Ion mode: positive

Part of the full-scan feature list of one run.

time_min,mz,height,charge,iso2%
15.82,409.918,4.5e1,-,-
15.82,472.471,4.5e1,-,-
15.82,444.328,3.7e1,-,-
15.82,539.394,3.3e1,-,-
15.83,556.433,1.3e2,-,-
15.83,545.458,9.5e1,-,-
15.83,357.253,9.2e1,-,-
15.83,391.281,6.8e1,-,-
15.83,668.568,6.6e1,-,-
15.83,542.549,5.9e1,-,-
15.83,712.607,5.8e1,-,-
15.83,397.326,5.5e1,-,-
15.83,351.254,4.4e1,-,-
15.84,526.407,1.4e2,-,-
15.84,658.482,1.3e2,-,-
15.84,581.558,1.2e2,-,-
15.84,626.533,1.0e2,-,-
15.84,463.379,9.2e1,-,-
15.84,459.346,7.2e1,-,-
15.84,448.370,5.4e1,-,-
15.84,652.643,5.3e1,-,-
15.85,591.534,1.4e2,-,-
15.85,481.428,1.1e2,-,-
15.85,485.367,1.0e2,-,-
15.85,619.567,9.9e1,-,-
15.85,609.584,9.1e1,-,-
15.85,621.572,9.1e1,-,-
15.85,439.365,8.9e1,-,-
15.85,517.425,8.9e1,-,-
15.85,410.914,8.5e1,-,-
15.85,617.549,8.1e1,-,-
15.85,435.348,7.8e1,-,-
15.85,672.603,7.1e1,-,-
15.85,488.404,6.7e1,-,-
15.85,716.665,4.0e1,-,-
15.85,704.488,4.0e1,-,-
15.86,558.480,1.3e2,-,-
15.86,410.341,1.2e2,-,-
15.86,465.386,1.0e2,-,-
15.86,559.469,9.7e1,-,-
15.86,527.400,7.9e1,-,-
15.86,631.563,7.2e1,-,-
15.86,501.391,6.7e1,-,-
15.86,698.600,6.5e1,-,-
15.86,645.585,6.1e1,-,-
15.86,553.382,6.1e1,-,-
15.86,415.284,5.6e1,-,-
15.86,282.273,4.9e1,-,-
15.86,393.298,4.6e1,-,-
15.86,249.180,3.6e1,-,-
15.86,452.389,1.2e2,-,-
15.86,584.473,1.2e2,-,-
15.86,335.269,1.0e2,-,-
15.86,490.412,1.0e2,-,-
15.86,658.592,8.4e1,1,-
15.86,637.617,7.9e1,-,-
15.86,462.389,7.6e1,-,-
15.86,411.349,7.6e1,-,-
15.86,459.333,7.1e1,-,-
15.86,483.452,7.0e1,-,-
15.86,422.359,7.0e1,-,-
15.86,651.628,6.1e1,-,-
15.86,661.600,6.0e1,-,-
15.86,426.383,5.5e1,-,-
15.86,665.650,4.4e1,-,-
15.86,920.675,3.3e1,-,-
15.87,572.413,1.2e2,-,-
15.87,557.441,1.0e2,-,-
15.87,587.503,1.0e2,-,-
15.87,473.358,8.7e1,-,-
15.87,449.366,8.0e1,-,-
15.87,674.629,7.5e1,-,-
15.87,399.292,7.4e1,-,-
15.87,684.572,7.3e1,-,-
15.87,690.657,5.5e1,-,-
15.87,394.328,5.0e1,-,-
15.87,639.634,4.5e1,-,-
15.87,458.448,3.3e1,-,-
15.88,624.610,9.1e1,-,-
15.88,638.622,8.0e1,-,-
15.88,409.342,5.8e1,-,-
15.88,663.440,5.8e1,-,-
15.88,217.102,5.1e1,-,-
15.88,384.334,3.4e1,-,-
15.89,601.498,1.1e2,-,-
15.89,357.248,1.0e2,-,-
15.89,425.356,7.3e1,-,-
15.89,431.319,4.1e1,-,-
15.89,715.172,3.7e1,-,-
15.90,577.518,1.4e2,-,-
15.90,526.413,1.3e2,-,-
15.90,632.582,1.3e2,-,-
15.90,530.440,1.2e2,-,-
15.90,660.606,9.5e1,-,-
15.90,650.628,8.8e1,-,-
15.90,186.976,8.7e1,-,-
15.90,501.383,7.9e1,-,-
15.90,433.340,7.0e1,-,-
15.90,273.162,6.4e1,-,-
15.90,611.602,6.1e1,-,-
